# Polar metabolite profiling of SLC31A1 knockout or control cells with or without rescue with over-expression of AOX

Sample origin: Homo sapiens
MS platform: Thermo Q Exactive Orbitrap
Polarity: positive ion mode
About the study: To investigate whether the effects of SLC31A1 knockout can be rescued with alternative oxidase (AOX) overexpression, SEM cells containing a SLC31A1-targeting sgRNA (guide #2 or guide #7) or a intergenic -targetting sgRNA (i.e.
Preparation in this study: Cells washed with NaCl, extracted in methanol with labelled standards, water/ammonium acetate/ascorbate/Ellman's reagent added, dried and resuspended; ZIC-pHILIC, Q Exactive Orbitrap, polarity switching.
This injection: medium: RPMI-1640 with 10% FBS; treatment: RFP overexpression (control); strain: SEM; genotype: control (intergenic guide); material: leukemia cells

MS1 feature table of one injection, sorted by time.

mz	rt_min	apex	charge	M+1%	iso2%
390.119	6.01	2.8e4	-	-	-
449.968	6.01	2.8e4	-	-	-
157.078	6.01	2.7e4	-	-	-
283.175	6.01	2.1e4	-	-	-
185.165	6.03	1.1e5	-	-	-
466.906	6.03	9.0e4	-	-	-
516.037	6.03	8.8e4	-	-	-
156.065	6.03	6.4e4	-	-	-
235.081	6.03	4.6e4	-	-	-
90.547	6.03	4.0e4	-	-	-
382.999	6.03	3.4e4	-	-	-
170.060	6.03	3.2e4	-	-	-
221.092	6.03	3.0e4	-	-	-
268.104	6.03	3.0e4	-	-	-
272.185	6.03	2.6e4	-	-	-
156.020	6.03	2.4e4	-	-	-
137.045	6.06	1.3e5	-	-	-
477.949	6.06	1.1e5	-	-	-
159.092	6.06	6.2e4	-	-	-
151.058	6.06	4.3e4	-	-	-
366.984	6.06	3.1e4	-	-	-
237.196	6.06	2.9e4	-	-	-
250.109	6.06	2.8e4	-	-	-
722.505	6.06	2.5e4	-	-	-
447.346	6.06	2.4e4	-	-	-
446.009	6.08	2.4e4	-	-	-
149.117	6.08	2.3e4	-	-	-
104.053	6.11	1.9e5	-	-	-
548.010	6.11	1.8e5	1	22	17
155.075	6.11	6.6e4	-	-	-
107.065	6.11	3.4e4	-	-	-
450.932	6.13	3.4e5	1	15	15
109.063	6.13	2.8e5	-	-	-
73.065	6.13	3.1e4	-	-	-
219.057	6.13	2.9e4	-	-	-
170.007	6.13	2.5e4	-	-	-
400.252	6.13	2.2e4	-	-	-
732.548	6.13	2.2e4	-	-	-
384.150	6.13	2.2e4	-	-	-
434.333	6.13	2.2e4	-	-	-
99.055	6.13	2.1e4	-	-	-
364.988	6.16	2.7e5	-	-	-
90.547	6.16	3.8e4	-	-	-
335.105	6.16	2.5e4	-	-	-
169.086	6.16	2.4e4	-	-	-
157.071	6.18	7.4e4	-	-	-
279.093	6.18	2.8e4	-	-	-
119.081	6.21	9.5e4	-	-	-
159.076	6.21	9.4e4	-	-	-
258.080	6.21	3.1e4	-	-	-
191.164	6.21	2.4e4	-	-	-
135.102	6.23	2.4e4	-	-	-
182.067	6.26	1.6e5	-	-	-
141.066	6.26	1.2e5	-	-	-
382.015	6.26	2.7e4	-	-	-
184.097	6.26	2.2e4	-	-	-
350.001	6.28	8.1e4	-	-	-
331.001	6.28	3.4e4	-	-	-
198.062	6.28	2.4e4	-	-	-
247.093	6.31	3.5e4	-	-	-
200.184	6.31	2.2e4	-	-	-
413.982	6.33	5.7e4	-	-	-
146.045	6.36	3.4e4	-	-	-
239.128	6.36	2.4e4	-	-	-
218.175	6.36	2.2e4	-	-	-
406.014	6.36	2.2e4	-	-	-
101.115	6.36	2.1e4	-	-	-
108.044	6.38	2.5e4	-	-	-
178.123	6.41	2.1e5	1	13	-
89.997	6.41	1.0e5	-	-	-
414.034	6.41	4.7e4	-	-	-
90.108	6.41	2.8e4	-	-	-
204.134	6.41	2.5e4	-	-	-
139.075	6.41	2.3e4	-	-	-
282.119	6.41	2.2e4	-	-	-
413.968	6.41	2.2e4	-	-	-
188.128	6.43	1.2e5	-	-	-
152.057	6.43	6.8e4	-	-	-
118.123	6.43	6.0e4	-	-	-
162.112	6.43	5.5e4	-	-	-
354.119	6.43	2.7e4	-	-	-
338.034	6.43	2.4e4	-	-	-
102.128	6.46	3.0e5	1	8	-
90.091	6.48	1.8e5	-	-	-
460.976	6.48	2.6e4	-	-	-
501.002	6.51	6.1e4	-	-	-
348.993	6.51	3.5e4	-	-	-
236.149	6.51	3.1e4	-	-	-
398.975	6.53	6.3e4	-	-	-
173.165	6.53	4.3e4	-	-	-
150.091	6.53	3.6e4	-	-	-
188.055	6.53	3.4e4	-	-	-
199.983	6.53	3.2e4	-	-	-
475.952	6.53	2.5e4	-	-	-
286.104	6.58	4.8e4	-	-	-
368.011	6.58	3.5e4	-	-	-
335.014	6.61	7.2e4	-	-	-
150.001	6.61	2.4e4	-	-	-
161.165	6.63	1.8e5	1	10	-
115.123	6.63	3.3e4	-	-	-
